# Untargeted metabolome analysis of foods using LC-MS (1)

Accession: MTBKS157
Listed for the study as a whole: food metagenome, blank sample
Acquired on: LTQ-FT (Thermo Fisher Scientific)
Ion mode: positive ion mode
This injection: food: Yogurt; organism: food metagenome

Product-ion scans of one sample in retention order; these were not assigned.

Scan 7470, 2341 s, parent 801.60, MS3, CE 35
mz,intensity
538.756,19
557.029,17
562.509,18
574.272,12
610.453,14
615.983,19
617.465,20
618.929,22
625.911,15
633.052,11
636.925,14
646.045,14
652.983,19
654.465,38
660.142,11
661.396,21
662.015,12
666.552,23
671.654,19
675.470,65
678.547,9
688.355,15
695.077,9
697.231,35
700.910,12
702.480,20
709.525,77
710.643,19
711.276,100
712.761,8
719.995,12
738.741,12
766.601,20
784.363,13
792.446,9
793.123,40

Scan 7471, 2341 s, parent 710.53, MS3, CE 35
mz,intensity
222.545,4
240.093,11
340.157,21
342.298,8
353.182,35
369.162,11
370.185,4
425.198,33
453.182,39
454.132,7
464.278,4
466.410,7
467.283,7
468.102,8
471.675,9
482.357,25
484.046,28
507.322,4
520.403,6
549.193,13
581.577,51
597.395,7
613.360,4
632.790,13
634.475,24
652.322,4
661.550,17
662.622,19
663.827,9
681.441,7
682.637,100
692.262,41
693.307,14
693.936,22
697.308,14
702.650,5

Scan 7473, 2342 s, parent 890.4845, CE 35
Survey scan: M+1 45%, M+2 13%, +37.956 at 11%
mz,intensity
399.324,2
440.092,4
442.286,3
452.119,4
470.309,6
488.252,4
495.310,2
511.366,3
523.323,2
525.309,2
541.263,4
551.172,11
553.188,3
559.285,4
569.386,33
571.310,2
587.221,23
594.315,4
612.273,5
613.409,2
622.324,20
630.430,2
640.318,32
658.398,31
660.276,2
705.299,3
720.405,3
723.325,38
724.341,4
731.371,4
741.416,75
759.344,78
818.307,3
836.408,15
854.374,30
872.453,100

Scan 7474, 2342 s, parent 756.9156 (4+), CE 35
mz,intensity
237.162,2
347.284,2
575.500,6
602.014,2
666.065,3
670.329,5
698.014,23
715.840,78
717.371,2
817.756,41
843.522,2
849.992,2
887.687,38
888.460,2
911.921,5
924.255,3
930.444,100
948.253,4
954.096,77
955.019,4
1091.942,3
1849.903,6
1878.010,5
1922.728,2
1930.340,4
1932.759,11
1943.362,12
1953.947,6
1962.850,5
1964.265,8
1968.375,6
1972.535,7
1987.264,3
1989.052,2
1992.584,2
1994.786,4

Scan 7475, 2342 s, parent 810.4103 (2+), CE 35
mz,intensity
556.326,6
596.537,4
597.445,4
610.166,3
619.271,10
641.435,7
661.748,6
663.567,4
666.985,3
670.520,6
675.774,14
684.469,12
695.471,5
702.352,4
709.533,11
710.554,38
711.371,30
712.447,14
720.093,25
727.479,12
737.422,10
793.022,14
801.504,100
865.589,8
866.484,17
883.491,9
893.400,22
980.694,4
1006.514,13
1234.623,18
1235.659,5
1237.669,9
1254.814,4
1350.667,16
1363.677,7
1421.806,5

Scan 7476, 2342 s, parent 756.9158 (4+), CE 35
mz,intensity
575.412,6
666.151,3
698.047,26
698.806,3
715.928,82
717.554,2
817.764,41
875.614,3
887.737,22
888.500,3
911.579,2
912.486,4
924.383,2
930.485,100
954.344,69
994.221,2
1092.004,4
1923.147,2
1935.921,6
1942.257,2
1952.314,8
1966.694,10
1967.307,3
1969.808,6
1972.645,2
1976.345,4
1988.894,5
1992.081,4
1996.024,7
1998.529,20

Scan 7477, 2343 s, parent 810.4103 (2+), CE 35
mz,intensity
386.279,3
556.278,6
596.422,3
597.440,8
619.386,6
620.127,3
641.441,7
670.393,3
675.847,12
676.484,5
684.712,9
702.747,4
709.911,16
710.590,17
711.501,33
712.471,9
720.103,20
727.429,7
737.274,8
793.299,9
801.703,100
802.611,3
866.507,15
867.618,5
883.449,6
893.406,15
894.315,4
1006.443,9
1007.583,3
1234.619,13
1235.697,6
1237.610,7
1238.546,5
1350.597,10
1351.721,4
1363.560,5

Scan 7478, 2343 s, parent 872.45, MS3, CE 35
mz,intensity
324.077,8
341.298,6
353.124,13
354.326,7
371.098,6
381.090,6
385.253,11
399.184,10
422.115,7
435.147,6
440.401,19
452.180,20
453.275,7
465.561,7
470.230,22
482.121,8
486.424,7
488.174,12
523.576,10
534.064,6
541.187,9
550.985,22
551.585,26
569.214,100
573.308,10
587.385,48
666.184,8
684.510,11
702.344,15
737.469,6
741.432,10
759.408,20
811.440,6
826.680,10
836.622,34
854.332,88

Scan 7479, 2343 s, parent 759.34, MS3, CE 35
mz,intensity
399.176,3
495.114,3
569.323,3
571.344,4
587.253,2
589.568,3
624.129,3
697.398,4
723.318,50
724.630,4
740.858,10
741.489,100

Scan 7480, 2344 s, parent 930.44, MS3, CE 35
mz,intensity
643.618,8
667.930,8
673.817,7
710.809,10
730.491,15
757.781,10
770.360,6
781.917,8
782.669,9
789.938,7
801.572,10
804.729,14
811.359,37
812.519,9
826.183,12
843.638,41
857.749,39
859.575,8
863.656,41
864.516,12
865.211,30
866.212,15
867.157,15
871.385,9
875.720,100
881.458,10
891.907,12
892.845,8
893.511,14
897.068,13
897.694,10
899.744,7
904.962,9
914.915,18
915.529,7
918.684,40

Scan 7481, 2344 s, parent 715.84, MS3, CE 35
mz,intensity
340.995,6
366.328,7
411.096,6
425.480,8
427.858,12
461.737,16
484.390,15
485.644,5
503.316,14
510.359,7
532.134,8
537.315,9
539.508,29
541.062,12
568.614,10
578.868,18
583.835,30
596.145,11
601.763,15
605.449,17
608.054,100
608.757,5
624.614,6
645.428,9
649.439,8
657.947,22
661.421,12
665.854,100
666.661,6
667.436,19
668.701,25
670.397,19
673.093,32
676.518,14
698.311,61
699.181,18

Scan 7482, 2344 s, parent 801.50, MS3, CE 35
mz,intensity
296.456,9
368.381,10
398.275,12
528.519,18
550.151,12
556.247,29
567.193,12
569.286,9
571.477,19
581.224,28
592.798,16
596.348,45
597.366,25
609.286,15
618.921,58
626.193,9
645.800,20
652.943,35
654.616,31
661.507,71
666.967,25
675.711,67
693.566,20
695.538,17
696.848,30
702.169,43
709.504,100
710.968,82
711.614,15
712.416,18
720.007,57
734.435,11
737.344,56
778.893,20
784.171,16
793.230,14

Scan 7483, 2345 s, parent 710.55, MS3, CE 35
mz,intensity
239.870,8
257.238,9
263.954,7
340.110,52
342.472,6
344.263,17
353.258,19
371.573,8
407.309,9
425.296,52
453.316,14
471.400,6
482.282,100
482.946,27
484.428,17
505.378,12
520.783,8
551.365,7
554.448,6
576.094,11
580.407,14
581.501,36
589.621,7
596.972,26
613.555,15
628.874,11
634.733,30
646.776,16
663.771,9
664.653,8
674.720,30
681.512,6
682.528,68
692.212,33
697.054,17
701.937,39

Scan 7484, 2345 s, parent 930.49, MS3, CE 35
mz,intensity
303.172,10
577.926,16
625.979,21
714.990,11
742.679,10
745.961,11
757.345,15
762.622,15
769.703,11
782.655,17
784.671,11
788.386,9
792.102,12
804.568,30
812.274,13
820.876,10
829.186,11
831.546,16
837.751,14
843.658,27
844.485,12
852.116,11
857.871,51
859.231,29
860.700,15
863.733,44
873.669,14
875.814,100
881.067,10
886.589,12
888.447,21
897.320,21
905.187,24
909.501,23
915.408,35
919.040,11

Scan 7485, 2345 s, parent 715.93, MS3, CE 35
mz,intensity
297.683,14
337.103,22
368.373,21
422.546,12
497.403,17
506.571,14
511.346,13
519.246,17
520.925,22
569.551,11
584.118,18
608.080,41
609.261,19
610.680,15
612.464,13
613.564,17
628.447,12
638.053,19
639.984,49
649.377,37
661.308,19
665.892,100
666.841,32
668.449,16
670.176,15
673.341,12
674.160,19
677.629,16
683.296,26
689.539,24
693.554,11
694.553,19
698.284,44
699.356,14
704.123,12
706.470,15

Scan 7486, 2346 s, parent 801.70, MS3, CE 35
mz,intensity
510.229,13
528.446,14
540.818,22
568.530,14
596.324,21
597.630,26
598.524,12
604.500,14
605.339,14
617.695,12
619.507,14
626.246,39
632.731,13
641.489,29
644.760,36
646.100,14
653.068,23
654.656,66
655.997,13
661.784,44
675.329,43
676.080,23
682.741,15
697.010,19
702.307,34
703.207,17
709.591,100
710.393,15
711.066,44
719.710,25
736.281,21
761.077,14
766.221,18
778.176,23
783.963,24
793.024,47

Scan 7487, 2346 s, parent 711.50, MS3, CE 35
mz,intensity
322.477,17
341.202,18
350.796,18
351.460,18
426.211,30
454.224,27
471.115,16
478.374,21
482.450,22
483.506,36
484.473,24
494.407,24
521.318,56
532.991,26
581.523,17
582.591,22
597.078,24
613.622,49
616.014,34
627.616,20
645.975,42
652.940,38
654.901,55
655.595,15
661.981,17
662.642,17
663.317,20
676.447,56
682.198,33
688.923,28
693.129,100
694.006,27
696.817,15
697.686,65
702.667,80
703.350,44

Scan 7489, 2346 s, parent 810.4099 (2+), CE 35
mz,intensity
556.358,8
596.543,4
597.433,5
619.364,10
641.454,11
654.956,4
663.432,7
667.074,8
670.525,7
675.765,19
684.519,9
695.370,5
702.524,4
709.693,18
710.572,34
711.395,24
712.288,16
720.027,32
727.439,11
737.304,15
792.831,14
801.565,100
865.686,5
866.519,22
883.441,7
893.393,21
1006.562,16
1053.538,5
1234.613,23
1235.609,5
1237.696,10
1310.556,4
1350.642,11
1351.640,5
1363.752,9
1421.587,5

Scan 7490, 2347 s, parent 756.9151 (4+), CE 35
mz,intensity
575.437,4
698.096,25
711.310,3
715.840,83
731.929,2
811.680,2
817.701,44
875.881,2
887.690,35
911.823,3
924.466,3
930.443,100
948.253,2
954.064,85
954.901,4
993.661,3
1039.685,3
1091.641,4
1855.181,5
1920.417,9
1922.497,3
1925.418,6
1929.231,2
1939.678,9
1961.952,14
1974.518,5
1975.894,2
1978.553,3
1980.914,3
1983.225,6
1988.199,2
1993.397,6
1994.658,7

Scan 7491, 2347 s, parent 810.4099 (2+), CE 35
mz,intensity
386.311,4
556.308,4
597.397,4
619.555,8
641.440,5
667.257,3
670.741,3
675.782,14
684.732,11
695.576,4
702.584,5
705.983,4
709.490,6
710.591,31
711.584,30
712.566,8
720.118,28
727.395,7
737.394,5
793.115,8
801.704,100
865.845,4
866.490,11
867.596,5
883.567,5
893.441,20
894.455,5
1006.344,9
1007.636,4
1234.579,13
1235.674,4
1237.731,6
1238.603,6
1350.694,10
1351.746,5
1363.686,3

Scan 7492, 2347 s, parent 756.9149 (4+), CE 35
mz,intensity
575.398,7
602.070,3
666.088,3
698.052,27
711.338,3
715.931,86
716.861,2
782.119,2
817.781,44
843.499,2
875.722,2
887.824,29
888.954,2
912.330,7
924.523,3
930.534,100
931.706,3
948.276,5
954.224,84
966.072,6
974.021,3
993.791,3
1039.615,3
1091.948,4
1814.345,3
1946.104,2
1966.411,6
1976.832,4
1989.858,2
1991.458,2

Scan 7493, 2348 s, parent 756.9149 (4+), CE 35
mz,intensity
520.371,4
575.344,13
666.196,4
697.935,19
715.767,90
716.704,4
727.992,4
817.595,47
843.582,7
875.474,6
887.589,36
902.869,4
930.322,100
953.955,77
993.739,6
1039.673,6
1858.772,4
1862.429,6
1897.280,7
1908.345,14
1920.082,4
1921.390,4
1928.879,3
1933.663,10
1952.727,20
1956.288,13
1958.668,43
1959.735,60
1962.053,58
1964.652,3
1969.495,33
1983.645,6
1993.708,21
1994.763,5
1995.371,8
1999.208,10

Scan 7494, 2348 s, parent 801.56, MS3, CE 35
mz,intensity
243.078,11
368.350,11
439.398,10
453.879,13
467.699,10
470.384,9
531.140,21
547.721,9
564.547,11
569.297,14
587.492,21
588.179,25
596.509,44
604.973,40
614.117,23
619.310,63
621.393,17
626.006,10
644.082,10
646.370,23
654.444,49
655.430,16
658.147,13
661.559,92
666.569,40
675.544,27
691.711,22
695.484,33
697.787,20
709.462,100
711.250,95
712.427,32
720.064,18
766.714,23
778.690,22
792.837,44

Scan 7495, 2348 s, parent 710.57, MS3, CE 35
mz,intensity
217.156,17
222.423,10
340.098,8
342.244,8
353.354,38
369.233,45
425.293,50
436.154,11
439.130,6
443.269,7
444.734,12
453.181,87
464.532,7
471.369,11
482.441,100
484.108,21
520.452,5
553.502,6
570.372,6
579.370,10
581.474,57
590.094,14
595.539,9
634.644,19
640.011,15
641.381,5
652.672,11
665.705,21
666.640,8
674.485,23
682.509,57
692.503,39
693.388,43
694.467,14
696.882,19
702.321,22

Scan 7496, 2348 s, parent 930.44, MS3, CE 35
mz,intensity
452.944,31
486.044,16
621.442,25
641.135,15
716.419,16
720.416,17
724.319,16
732.785,24
763.043,18
792.524,17
795.735,21
812.321,20
813.497,41
821.325,36
831.783,25
835.038,19
836.271,16
838.709,87
843.480,73
844.986,36
857.633,26
861.188,37
863.689,100
865.146,21
867.139,43
873.701,20
874.915,58
875.571,74
876.269,22
888.612,27
891.445,20
892.451,80
897.719,26
904.926,48
915.050,86
917.240,36

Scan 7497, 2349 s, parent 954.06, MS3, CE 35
mz,intensity
460.505,10
512.532,10
543.077,9
717.555,6
720.989,6
723.913,7
724.576,7
733.731,8
739.564,9
797.985,21
798.710,6
811.940,16
817.926,10
834.441,18
843.410,7
844.218,6
846.945,23
849.225,7
852.905,6
867.856,10
883.431,18
887.666,88
888.486,41
889.232,8
896.759,6
902.555,9
909.816,26
911.197,100
912.245,9
916.113,14
916.749,17
917.509,9
920.988,10
928.594,17
930.562,14
942.387,22

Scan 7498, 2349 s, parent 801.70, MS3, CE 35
mz,intensity
400.354,9
497.035,9
520.875,10
533.370,23
539.234,13
556.557,10
592.580,14
596.342,23
597.549,15
604.540,9
605.195,14
607.651,9
615.637,13
619.505,8
625.714,10
653.371,21
654.429,20
661.504,27
662.227,12
666.383,9
667.099,24
675.619,62
676.287,12
695.531,18
697.183,27
702.211,61
709.503,100
710.967,97
711.734,38
714.169,10
720.102,45
736.756,27
740.569,10
757.197,13
783.923,14
792.923,41

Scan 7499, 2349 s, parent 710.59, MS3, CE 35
mz,intensity
212.263,3
222.038,4
324.278,10
340.160,17
341.370,3
342.096,4
353.368,35
369.445,15
391.366,13
425.202,44
426.570,7
453.169,49
453.939,3
482.329,100
484.256,19
485.309,6
520.182,18
581.240,19
582.707,22
608.904,4
653.611,3
665.238,21
666.713,11
673.049,10
682.449,36
692.468,31
693.873,3

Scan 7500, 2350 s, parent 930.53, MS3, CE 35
mz,intensity
524.253,16
608.581,8
623.771,9
682.800,8
732.801,15
737.711,7
746.319,7
768.091,11
778.896,15
782.003,8
790.198,7
799.569,7
815.995,7
837.581,10
838.819,7
843.457,38
844.395,9
849.507,15
857.106,7
859.486,13
863.726,67
865.036,43
865.712,18
874.016,14
875.800,100
876.689,10
880.981,23
887.901,12
892.089,12
892.948,23
893.948,9
897.372,7
900.874,7
910.292,15
915.449,28
918.701,18

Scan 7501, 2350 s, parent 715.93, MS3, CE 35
mz,intensity
339.352,13
392.454,5
404.131,10
413.430,13
422.823,6
423.791,10
470.788,24
495.546,7
506.513,17
507.768,5
520.057,10
524.415,10
539.052,6
578.716,13
581.823,16
593.139,5
601.836,31
606.624,7
607.885,100
609.273,25
613.997,20
628.205,9
637.557,15
640.796,11
644.255,13
649.760,43
665.828,44
667.784,21
670.310,20
681.959,8
683.891,10
698.161,81
699.125,12
699.790,22
705.416,11
706.772,38

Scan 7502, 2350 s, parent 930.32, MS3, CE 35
mz,intensity
261.778,58
543.013,17
594.988,47
720.590,100
857.181,86

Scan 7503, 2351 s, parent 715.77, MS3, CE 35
mz,intensity
354.278,20
410.512,8
475.558,10
483.899,26
484.798,23
519.241,40
541.522,11
607.996,100
624.429,9
630.720,67
640.509,27
649.558,23
659.324,11
698.425,12
701.523,14

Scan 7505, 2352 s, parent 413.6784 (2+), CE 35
mz,intensity
132.072,3
143.103,2
189.081,4
299.081,3
308.263,2
334.153,3
341.943,35
346.977,2
355.809,15
364.866,56
390.850,100
395.664,4
404.809,6
540.266,15
541.251,5
597.416,25
598.533,6
638.375,5
656.448,4
695.325,47
696.467,11
713.303,8
714.387,3

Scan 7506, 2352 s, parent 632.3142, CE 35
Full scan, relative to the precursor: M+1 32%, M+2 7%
mz,intensity
197.104,3
225.095,9
241.121,11
243.119,11
259.101,37
261.102,8
354.197,31
372.137,34
390.095,18
455.115,4
465.282,10
467.236,2
473.280,4
483.148,100
501.208,81
550.231,3
568.141,7
578.303,4
586.258,9
596.220,33
614.226,83

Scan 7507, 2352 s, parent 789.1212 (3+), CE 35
mz,intensity
504.407,16
514.514,18
571.987,7
612.533,18
613.637,4
620.507,5
669.120,6
670.130,7
922.887,4
931.589,58
932.222,54
980.160,4
1027.619,16
1029.555,6
1061.909,100
1142.609,13
1143.644,8
1223.654,6
1338.703,7
1840.351,13
1867.575,13
1896.326,5
1927.727,14
1935.508,9
1938.149,17
1950.691,6
1957.301,50
1960.664,4
1970.099,7
1977.312,39
1982.581,24
1983.379,7
1984.895,70
1993.870,14
1995.003,22
1998.714,5

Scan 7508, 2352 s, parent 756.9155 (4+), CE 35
mz,intensity
365.387,3
575.410,6
601.969,6
698.074,32
711.605,4
715.834,68
817.681,30
875.855,3
887.690,40
912.445,6
930.476,94
931.532,6
954.096,100
955.238,4
966.104,6
973.660,4
1091.839,9
1851.837,4
1909.220,4
1928.509,4
1929.126,14
1941.273,5
1943.172,11
1949.328,7
1953.661,10
1956.713,24
1957.640,17
1964.734,3
1975.901,4
1978.548,4
1982.563,6
1984.139,19
1985.778,40
1991.837,7
1994.609,93
1998.202,5

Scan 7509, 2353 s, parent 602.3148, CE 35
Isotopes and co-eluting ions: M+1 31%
mz,intensity
228.075,2
244.084,4
358.145,8
359.169,4
443.268,9
453.383,2
454.348,4
471.240,100
567.336,3
584.303,10
585.359,19

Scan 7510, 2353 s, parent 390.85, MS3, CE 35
mz,intensity
290.671,2
304.680,14
333.293,17
340.148,2
341.957,100
353.660,4
368.305,5
382.191,29
382.809,11

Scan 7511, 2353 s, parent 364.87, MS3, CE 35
mz,intensity
131.972,8
143.059,4
189.012,10
285.216,2
333.017,4
341.714,100
342.339,21
351.697,5
355.818,43

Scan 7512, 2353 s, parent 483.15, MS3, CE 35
mz,intensity
222.971,8
225.060,6
241.003,36
259.137,100
326.220,7
350.840,2
354.151,22
395.028,3
427.618,7
437.001,9
438.321,8
455.152,6
465.048,48
